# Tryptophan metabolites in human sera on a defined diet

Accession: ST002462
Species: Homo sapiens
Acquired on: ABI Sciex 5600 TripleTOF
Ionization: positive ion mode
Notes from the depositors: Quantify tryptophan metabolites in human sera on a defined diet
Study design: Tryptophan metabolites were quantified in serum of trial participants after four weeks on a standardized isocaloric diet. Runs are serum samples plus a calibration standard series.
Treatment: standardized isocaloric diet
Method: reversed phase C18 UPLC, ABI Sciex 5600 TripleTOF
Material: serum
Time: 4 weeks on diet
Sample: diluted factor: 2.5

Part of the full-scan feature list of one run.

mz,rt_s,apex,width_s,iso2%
113.070,403,1.2e2,16,-
187.117,403,7.1e1,37,-
138.001,403,6.6e1,25,-
271.293,403,6.6e1,37,-
155.086,405,2.1e2,16,-
111.054,405,8.8e1,30,-
183.121,407,7.7e2,14,-
175.053,407,7.6e2,16,-
227.049,407,4.1e2,16,-
119.097,407,2.6e2,23,-
185.137,407,2.5e2,14,-
140.013,407,2.0e2,12,-
151.044,407,1.5e2,9,-
95.058,407,4.5e1,16,-
102.962,407,4.5e1,41,-
155.122,409,7.5e2,14,-
347.247,409,4.8e2,18,-
137.109,409,4.7e2,21,-
175.055,409,4.6e2,21,-
159.979,409,3.2e2,51,-
241.281,409,2.9e2,12,-
167.935,409,2.3e2,14,-
197.142,409,2.2e2,25,-
325.262,409,2.0e2,18,-
151.091,409,2.0e2,23,-
110.069,409,1.8e2,34,-
128.081,409,1.6e2,23,-
111.973,409,1.6e2,18,-
145.969,409,1.5e2,55,-
239.155,409,1.5e2,23,-
138.992,409,1.4e2,78,-
186.167,409,1.3e2,11,-
211.124,409,1.3e2,18,-
258.917,409,1.3e2,16,-
96.053,409,1.2e2,14,-
355.153,409,1.2e2,14,-
104.018,409,1.1e2,14,-
358.248,409,1.1e2,18,-
131.130,409,1.1e2,9,-
163.957,409,1.0e2,16,-
